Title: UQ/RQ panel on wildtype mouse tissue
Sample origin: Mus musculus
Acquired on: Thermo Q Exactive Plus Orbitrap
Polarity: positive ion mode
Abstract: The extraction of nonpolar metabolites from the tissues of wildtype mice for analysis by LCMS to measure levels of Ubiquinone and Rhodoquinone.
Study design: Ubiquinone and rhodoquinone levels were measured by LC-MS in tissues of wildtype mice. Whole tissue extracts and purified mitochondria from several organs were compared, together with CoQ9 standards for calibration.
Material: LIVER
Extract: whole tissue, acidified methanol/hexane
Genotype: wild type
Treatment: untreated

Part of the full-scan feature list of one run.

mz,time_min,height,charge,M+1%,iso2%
906.601,10.50,2.2e4,-,-,-
797.597,10.51,2.2e4,-,-,-
852.541,10.51,2.0e4,-,-,-
766.828,10.51,4.3e4,-,-,-
867.468,10.51,2.5e4,-,-,-
753.535,10.51,1.9e4,-,-,-
830.553,10.51,2.4e4,-,-,-
881.519,10.52,2.5e4,-,-,-
773.587,10.52,1.8e4,-,-,-
874.498,10.52,1.7e4,1,53,-
798.576,10.52,1.7e4,-,-,-
805.553,10.52,2.5e4,-,-,-
650.522,10.53,4.2e4,-,-,-
802.469,10.53,4.3e4,-,-,-
879.572,10.53,1.9e4,-,-,-
766.768,10.54,3.3e4,-,-,-
797.578,10.54,1.9e4,-,-,-
878.582,10.54,3.6e4,-,-,-
848.472,10.54,2.1e4,-,-,-
864.430,10.54,2.2e4,-,-,-
861.556,10.55,3.3e4,-,-,-
889.574,10.55,2.5e4,-,-,-
853.552,10.55,1.8e4,-,-,-
814.540,10.55,3.7e4,-,-,-
852.566,10.55,2.2e4,-,-,-
797.579,10.56,2.3e4,-,-,-
761.465,10.56,1.7e4,-,-,-
839.560,10.56,1.6e4,-,-,-
826.494,10.56,1.8e4,-,-,-
881.508,10.57,2.0e4,-,-,-
882.504,10.59,2.0e4,-,-,-
804.530,10.60,5.0e4,-,-,-
754.547,10.60,2.4e4,-,-,-
883.525,10.60,2.4e4,-,-,-
848.474,10.60,1.8e4,-,-,-
818.573,10.60,2.0e4,-,-,-
856.568,10.61,1.8e4,-,-,-
797.592,10.61,2.2e4,-,-,-
764.232,10.61,2.1e4,-,-,-
803.494,10.62,2.1e4,-,-,-
761.465,10.62,1.8e4,-,-,-
889.587,10.62,2.3e4,-,-,-
795.567,10.62,1.6e4,-,-,-
773.584,10.63,1.7e4,-,-,-
829.558,10.63,3.7e4,-,-,-
804.526,10.63,4.9e4,-,-,-
852.565,10.63,2.4e4,-,-,-
881.511,10.63,2.3e4,-,-,-
797.580,10.63,1.9e4,-,-,-
864.450,10.64,1.7e4,-,-,-
726.543,10.65,2.1e4,-,-,-
798.571,10.65,1.7e4,-,-,-
858.508,10.65,1.8e4,-,-,-
874.495,10.65,1.7e4,-,-,-
884.518,10.65,1.7e4,-,-,-
860.529,10.65,3.8e4,-,-,-
753.535,10.65,1.7e4,-,-,-
853.549,10.65,1.7e4,-,-,-
803.481,10.66,2.2e4,-,-,-
848.474,10.66,2.1e4,-,-,-
773.582,10.66,1.8e4,-,-,-
815.540,10.66,1.6e4,-,-,-
826.483,10.66,1.8e4,-,-,-
798.575,10.66,1.7e4,-,-,-
767.250,10.67,1.9e4,-,-,-
851.492,10.67,1.9e4,-,-,-
804.542,10.67,4.8e4,-,-,-
754.554,10.67,2.6e4,-,-,-
856.438,10.69,1.6e4,-,-,-
805.555,10.69,2.5e4,-,-,-
848.472,10.69,1.7e4,1,81,-
883.528,10.70,2.1e4,-,-,-
815.556,10.70,1.8e4,-,-,-
804.524,10.70,4.3e4,-,-,-
889.585,10.71,2.3e4,-,-,-
864.434,10.71,2.6e4,-,-,-
803.492,10.71,2.3e4,-,-,-
889.571,10.72,2.1e4,-,-,-
858.511,10.72,1.9e4,-,-,-
798.577,10.72,2.2e4,-,-,-
865.454,10.72,1.9e4,-,-,-
860.522,10.72,3.1e4,-,-,-
907.520,10.73,3.0e4,-,-,-
861.545,10.73,2.8e4,-,-,-
882.505,10.73,2.2e4,-,-,-
852.564,10.74,2.5e4,-,-,-
856.438,10.74,1.9e4,-,-,-
839.560,10.75,1.7e4,-,-,-
818.442,10.75,1.8e4,-,-,-
805.552,10.76,2.5e4,-,-,-
821.454,10.76,2.2e4,-,-,-
815.547,10.76,1.7e4,-,-,-
864.451,10.77,1.6e4,-,-,-
805.561,10.77,2.7e4,-,-,-
907.526,10.77,2.5e4,-,-,-
852.567,10.77,2.4e4,-,-,-
858.514,10.78,1.8e4,-,-,-
817.570,10.78,2.9e4,-,-,-
889.586,10.78,2.0e4,-,-,-
804.556,10.79,4.4e4,-,-,-
852.549,10.80,1.7e4,-,-,-
867.465,10.80,2.3e4,-,-,-
883.518,10.81,1.6e4,-,-,-
848.449,10.82,2.1e4,-,-,-
826.485,10.82,1.8e4,-,-,-
802.483,10.82,2.3e4,-,-,-
773.585,10.83,1.8e4,-,-,-
848.470,10.83,1.6e4,-,-,-
754.547,10.83,2.7e4,-,-,-
889.568,10.83,2.1e4,-,-,-
800.468,10.83,1.8e4,-,-,-
943.476,10.83,1.6e4,-,-,-
796.440,10.84,3.7e4,-,-,-
798.429,10.84,2.5e4,-,-,-
861.546,10.85,2.2e4,-,-,-
840.446,10.85,1.9e4,-,-,-
797.586,10.86,2.6e4,1,65,-
805.565,10.86,2.3e4,-,-,-
906.598,10.86,1.6e4,-,-,-
800.447,10.86,1.8e4,-,-,-
728.534,10.86,1.7e4,-,-,-
798.444,10.87,3.3e4,-,-,-
943.475,10.87,1.7e4,-,-,-
754.554,10.88,2.8e4,-,-,-
861.553,10.89,2.5e4,-,-,-
852.553,10.89,2.1e4,-,-,-
826.469,10.89,2.0e4,-,-,-
864.431,10.90,2.4e4,-,-,-
848.448,10.90,2.9e4,-,-,-
865.449,10.90,2.2e4,-,-,-
847.461,10.90,2.3e4,-,-,-
856.435,10.91,1.8e4,-,-,-
801.473,10.91,1.7e4,-,-,-
889.577,10.91,2.1e4,-,-,-
861.536,10.91,1.8e4,-,-,-
842.458,10.91,1.6e4,-,-,-
941.476,10.91,3.2e4,-,-,-
860.513,10.91,2.6e4,-,-,-
863.498,10.91,2.2e4,-,-,-
889.557,10.91,1.7e4,-,-,-
848.454,10.92,3.4e4,-,-,-
917.463,10.92,2.2e4,-,-,-
842.451,10.92,2.0e4,-,-,-
846.455,10.92,3.9e4,-,-,-
850.471,10.92,3.7e4,-,-,-
862.513,10.92,2.8e4,-,-,-
868.456,10.92,2.4e4,-,-,-
890.450,10.92,1.8e4,-,-,-
803.501,10.92,1.7e4,-,-,-
943.484,10.93,3.7e4,-,-,-
917.455,10.93,2.2e4,-,-,-
870.463,10.93,2.1e4,-,-,-
800.451,10.93,3.7e4,-,-,-
849.463,10.93,2.1e4,-,-,-
915.455,10.93,2.0e4,-,-,-
884.502,10.93,1.9e4,-,-,-
825.454,10.93,4.4e4,-,-,-
847.457,10.93,3.4e4,-,-,-
942.475,10.93,2.4e4,-,-,-
878.593,10.93,1.9e4,-,-,-
802.465,10.94,1.9e4,-,-,-
867.454,10.94,2.6e4,-,-,-
944.491,10.94,3.2e4,1,86,-
826.452,10.94,2.7e4,-,-,-
892.455,10.94,2.2e4,-,-,-
915.443,10.94,2.1e4,-,-,-
774.432,10.94,2.0e4,-,-,-
910.514,10.94,1.9e4,-,-,-
942.486,10.94,2.3e4,-,-,-
893.461,10.94,2.1e4,-,-,-
850.455,10.95,2.4e4,-,-,-
841.447,10.95,1.8e4,-,-,-
860.525,10.95,2.0e4,-,-,-
865.447,10.95,1.7e4,-,-,-
918.465,10.95,1.7e4,-,-,-
804.545,10.95,3.5e4,-,-,-
840.445,10.95,1.8e4,-,-,-
862.500,10.96,2.7e4,-,-,-
916.451,10.96,2.1e4,-,-,-
826.450,10.96,2.5e4,-,-,-
917.458,10.97,2.0e4,-,-,-
843.453,10.97,2.0e4,-,-,-
878.563,10.97,1.6e4,-,-,-
908.513,10.97,2.1e4,-,-,-
799.447,10.97,4.4e4,-,-,-
942.474,10.97,2.6e4,-,-,-
869.457,10.98,2.9e4,-,-,-
849.471,10.98,1.8e4,-,-,-
889.572,10.98,2.4e4,-,-,-
859.414,10.98,1.9e4,-,-,-
863.512,10.98,2.5e4,-,-,-
817.555,10.99,1.8e4,-,-,-
773.442,10.99,4.2e4,-,-,-
889.558,10.99,2.2e4,-,-,-
819.448,10.99,1.6e4,-,-,-
864.454,11.00,1.8e4,-,-,-
945.486,11.00,1.8e4,-,-,-
858.513,11.02,1.9e4,-,-,-
869.450,11.02,2.5e4,-,-,-
861.533,11.02,2.5e4,-,-,-
841.445,11.02,1.7e4,-,-,-
852.558,11.03,1.8e4,-,-,-
863.503,11.03,1.6e4,-,-,-
788.657,11.03,4.7e4,-,-,-
867.450,11.03,2.0e4,-,-,-
826.474,11.03,2.0e4,-,-,-
814.544,11.04,2.9e4,-,-,-
826.489,11.05,1.7e4,-,-,-
874.496,11.05,1.8e4,-,-,-
889.563,11.05,2.1e4,-,-,-
851.487,11.06,1.9e4,-,-,-
796.450,11.06,1.7e4,-,-,-
877.556,11.06,1.8e4,-,-,-
860.524,11.07,2.7e4,-,-,-
848.464,11.07,2.3e4,-,-,-
825.458,11.07,2.0e4,-,-,-
805.564,11.08,2.8e4,-,-,-
797.581,11.08,2.1e4,-,-,-
867.467,11.08,1.7e4,-,-,-
788.657,11.08,4.8e4,-,-,-
799.454,11.09,1.7e4,-,-,-
802.465,11.09,2.5e4,-,-,-
814.543,11.09,3.1e4,-,-,-
907.525,11.09,2.4e4,-,-,-
766.828,11.10,2.3e4,-,-,-
797.592,11.10,1.9e4,-,-,-
852.557,11.10,2.0e4,-,-,-
761.457,11.11,2.1e4,-,-,-
826.478,11.11,2.6e4,-,-,-
840.432,11.11,2.0e4,-,-,-
850.479,11.12,4.0e4,1,58,-
864.432,11.12,2.0e4,-,-,-
883.521,11.12,2.1e4,-,-,-
877.561,11.12,2.0e4,-,-,-
753.537,11.12,1.8e4,-,-,-
825.470,11.12,1.6e4,-,-,-
771.566,11.13,2.4e4,-,-,-
858.517,11.13,2.2e4,-,-,-
797.594,11.13,2.0e4,-,-,-
802.480,11.13,2.0e4,-,-,-
818.586,11.13,1.7e4,-,-,-
861.545,11.13,2.7e4,-,-,-
771.577,11.13,2.3e4,-,-,-
906.602,11.14,1.8e4,-,-,-
910.538,11.14,2.2e4,-,-,-
923.497,11.14,1.6e4,-,-,-
800.478,11.15,2.0e4,-,-,-
797.582,11.15,1.9e4,-,-,-
877.574,11.15,2.5e4,-,-,-
840.448,11.15,2.1e4,-,-,-
910.550,11.15,1.9e4,-,-,-
771.565,11.17,2.1e4,-,-,-
867.455,11.17,2.2e4,-,-,-
852.555,11.18,2.0e4,1,59,-
867.473,11.18,1.8e4,-,-,-
728.542,11.19,1.6e4,-,-,-
761.465,11.19,1.7e4,-,-,-
874.495,11.19,1.7e4,-,-,-
848.474,11.19,1.8e4,-,-,-
864.451,11.20,1.8e4,-,-,-
822.442,11.20,1.7e4,-,-,-
800.482,11.20,2.0e4,1,59,-
877.579,11.20,2.1e4,-,-,-
824.452,11.21,1.9e4,-,-,-
830.555,11.21,1.6e4,-,-,-
907.514,11.21,1.9e4,-,-,-
842.462,11.21,2.8e4,-,-,-
858.511,11.21,2.5e4,-,-,-
889.589,11.22,1.9e4,-,-,-
889.573,11.22,2.0e4,-,-,-
788.655,11.22,4.9e4,-,-,-
860.513,11.22,2.8e4,-,-,-
856.438,11.22,1.7e4,-,-,-
814.558,11.23,2.9e4,-,-,-
771.572,11.23,2.2e4,-,-,-
816.550,11.23,2.4e4,-,-,-
773.587,11.24,1.9e4,-,-,-
877.569,11.24,2.1e4,-,-,-
797.592,11.26,2.2e4,-,-,-
805.564,11.26,3.2e4,-,-,-
889.570,11.26,1.6e4,-,-,-
867.465,11.27,2.3e4,-,-,-
771.577,11.27,2.2e4,-,-,-
840.432,11.27,2.0e4,-,-,-
856.442,11.27,1.8e4,-,-,-
861.540,11.27,3.1e4,-,-,-
908.524,11.27,1.6e4,-,-,-
884.520,11.28,1.8e4,-,-,-
753.539,11.28,1.7e4,-,-,-
815.549,11.29,1.6e4,-,-,-
877.575,11.30,1.8e4,-,-,-
830.575,11.30,2.2e4,-,-,-
797.586,11.30,2.1e4,-,-,-
911.555,11.30,1.7e4,-,-,-
883.523,11.31,2.3e4,-,-,-
766.829,11.31,2.1e4,-,-,-
803.507,11.31,1.6e4,-,-,-
864.431,11.32,2.0e4,-,-,-
830.554,11.32,1.7e4,-,-,-
824.466,11.32,1.8e4,-,-,-
771.570,11.32,2.5e4,-,-,-
864.450,11.33,2.0e4,-,-,-
907.523,11.33,2.1e4,-,-,-
877.558,11.34,1.8e4,-,-,-
773.593,11.34,1.7e4,-,-,-
860.508,11.35,2.8e4,-,-,-
910.551,11.35,2.1e4,-,-,-
818.579,11.36,1.7e4,-,-,-
802.515,11.36,1.7e4,-,-,-
867.461,11.36,2.0e4,-,-,-
830.572,11.37,2.4e4,-,-,-
773.591,11.38,2.0e4,-,-,-
826.492,11.38,1.9e4,-,-,-
910.539,11.38,2.1e4,-,-,-
777.551,11.38,1.6e4,-,-,-
850.475,11.39,2.8e4,-,-,-
877.556,11.39,1.7e4,-,-,-
813.530,11.40,4.9e4,-,-,-
798.578,11.40,1.7e4,-,-,-
820.441,11.41,2.7e4,-,-,-
830.557,11.41,1.9e4,-,-,-
773.580,11.41,1.8e4,-,-,-
883.513,11.41,1.9e4,-,-,-
814.563,11.42,3.4e4,-,-,-
813.533,11.42,4.7e4,-,-,-
826.479,11.43,2.0e4,-,-,-
820.442,11.43,2.3e4,-,-,-
879.574,11.44,2.3e4,-,-,-
763.503,11.44,2.3e4,-,-,-
816.553,11.45,2.0e4,-,-,-
877.576,11.45,2.2e4,-,-,-
830.549,11.45,1.6e4,-,-,-
766.829,11.45,1.8e4,-,-,-
730.555,11.45,1.7e4,-,-,-
877.565,11.46,2.3e4,-,-,-
813.543,11.47,5.1e4,-,-,-
